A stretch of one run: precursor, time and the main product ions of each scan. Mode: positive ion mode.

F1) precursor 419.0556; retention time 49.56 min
391.032 = 35% | 373.022 = 85% | 355.011 = 100% | 347.042 = 5% | 337.002 = 7% | 329.032 = 25% | 318.991 = 6% | 311.023 = 5% | 209.044 = 5% | 181.050 = 3% | 149.023 = 6%

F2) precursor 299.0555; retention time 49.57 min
283.049 = 100% | 281.043 = 10% | 217.049 = 8%

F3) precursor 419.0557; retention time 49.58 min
391.031 = 43% | 389.824 = 3% | 373.022 = 78% | 355.011 = 100% | 347.047 = 7% | 337.003 = 16% | 329.033 = 18% | 311.023 = 4% | 209.044 = 5%

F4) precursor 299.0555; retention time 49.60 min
283.049 = 100% | 281.043 = 7% | 217.049 = 15%

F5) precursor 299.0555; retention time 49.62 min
283.049 = 100% | 281.043 = 7% | 259.059 = 3% | 217.050 = 16%

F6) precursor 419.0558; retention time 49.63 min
391.032 = 37% | 373.021 = 72% | 355.011 = 100% | 347.041 = 8% | 329.032 = 10% | 328.016 = 5% | 318.991 = 7% | 240.156 = 4% | 219.065 = 8% | 209.045 = 6% | 185.043 = 6% | 181.049 = 8% | 175.075 = 4% | 174.913 = 4% | 162.992 = 5% | 149.023 = 6% | 112.108 = 4% | 71.955 = 4%

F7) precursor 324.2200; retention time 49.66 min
306.205 = 27% | 288.196 = 29% | 280.227 = 39% | 280.145 = 6% | 278.211 = 23% | 263.201 = 5% | 262.215 = 100% | 260.200 = 6% | 234.221 = 15% | 217.796 = 4%

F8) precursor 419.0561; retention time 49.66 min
391.033 = 46% | 373.022 = 74% | 355.011 = 100% | 347.045 = 8% | 329.032 = 23% | 318.993 = 7% | 311.021 = 6% | 308.319 = 5% | 296.062 = 4% | 258.876 = 4% | 219.065 = 15% | 209.045 = 15% | 177.017 = 6% | 149.023 = 7% | 140.087 = 4% | 71.091 = 4% | 63.909 = 3%

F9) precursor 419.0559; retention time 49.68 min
391.032 = 39% | 373.022 = 88% | 355.012 = 100% | 347.044 = 7% | 318.987 = 6% | 311.020 = 10% | 219.064 = 11% | 209.044 = 10% | 181.048 = 8% | 179.942 = 6% | 149.023 = 12% | 96.903 = 5% | 92.948 = 5% | 90.099 = 5%

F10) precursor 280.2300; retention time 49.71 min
262.216 = 100% | 234.221 = 7% | 140.034 = 23% | 116.890 = 6% | 76.953 = 5%

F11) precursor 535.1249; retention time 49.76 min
535.122 = 8% | 479.784 = 6% | 473.195 = 5% | 420.031 = 6% | 416.001 = 6% | 403.065 = 100% | 392.987 = 7% | 385.054 = 35% | 359.074 = 26% | 343.045 = 32% | 325.034 = 24% | 307.021 = 8% | 299.055 = 23% | 297.038 = 7% | 271.057 = 7% | 257.044 = 6% | 177.054 = 9% | 107.049 = 8%

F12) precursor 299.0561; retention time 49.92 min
283.051 = 39% | 263.114 = 100% | 259.059 = 9% | 217.049 = 40% | 187.870 = 5% | 147.059 = 6% | 115.904 = 5%

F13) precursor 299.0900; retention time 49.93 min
281.044 = 100% | 263.115 = 20% | 253.049 = 5%

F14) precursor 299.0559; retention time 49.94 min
283.048 = 30% | 265.123 = 4% | 263.114 = 100% | 259.060 = 7% | 246.781 = 4% | 217.048 = 34% | 191.230 = 4% | 94.034 = 4%

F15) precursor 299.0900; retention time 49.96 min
281.043 = 100% | 263.114 = 24% | 253.049 = 4%

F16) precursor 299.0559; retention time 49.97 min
287.256 = 4% | 283.051 = 25% | 263.115 = 100% | 217.049 = 30% | 184.833 = 5% | 109.034 = 5%

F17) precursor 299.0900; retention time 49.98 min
281.043 = 100% | 263.114 = 35% | 253.049 = 4%

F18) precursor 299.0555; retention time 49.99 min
283.050 = 22% | 263.115 = 100% | 217.049 = 25%

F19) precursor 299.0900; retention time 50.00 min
281.043 = 100% | 263.115 = 52% | 253.049 = 5%

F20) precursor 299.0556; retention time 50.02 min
285.353 = 4% | 283.052 = 20% | 265.123 = 5% | 263.114 = 100% | 230.889 = 3% | 217.049 = 22% | 128.077 = 3%

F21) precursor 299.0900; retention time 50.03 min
281.043 = 100% | 263.114 = 51% | 253.049 = 5%

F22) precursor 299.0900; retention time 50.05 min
281.043 = 100% | 263.115 = 85% | 253.049 = 5%

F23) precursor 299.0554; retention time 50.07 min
283.052 = 11% | 265.121 = 4% | 263.115 = 100% | 217.049 = 17%

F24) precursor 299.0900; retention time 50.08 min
281.043 = 100% | 263.115 = 89% | 253.049 = 5%

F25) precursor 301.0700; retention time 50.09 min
283.051 = 12% | 265.122 = 4% | 263.115 = 100% | 217.049 = 24%

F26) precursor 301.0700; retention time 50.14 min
283.053 = 11% | 263.114 = 100% | 259.059 = 4% | 217.049 = 23%

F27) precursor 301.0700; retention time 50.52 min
301.067 = 6% | 283.200 = 13% | 283.056 = 4% | 265.121 = 4% | 263.114 = 100% | 259.060 = 4% | 217.049 = 23%

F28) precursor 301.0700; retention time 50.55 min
283.201 = 13% | 263.114 = 100% | 259.060 = 4% | 248.934 = 4% | 217.048 = 35% | 173.226 = 4% | 87.938 = 4% | 85.992 = 3% | 59.940 = 4%

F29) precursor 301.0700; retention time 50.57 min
283.202 = 21% | 263.115 = 100% | 217.048 = 39% | 211.892 = 5% | 206.851 = 6% | 110.150 = 6%

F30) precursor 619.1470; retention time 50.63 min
485.716 = 7% | 403.064 = 100% | 385.052 = 10% | 354.698 = 7% | 346.064 = 7% | 344.288 = 6% | 343.045 = 14% | 331.079 = 8% | 325.032 = 11% | 274.175 = 7% | 259.062 = 8% | 227.174 = 6% | 201.053 = 7% | 90.917 = 6%

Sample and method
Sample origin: Streptomyces coelicolor
Instrument: Diones UltiMate 3000
Preparation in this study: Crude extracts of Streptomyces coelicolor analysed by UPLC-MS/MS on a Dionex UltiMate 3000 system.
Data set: Streptomyces data August 2019
Repository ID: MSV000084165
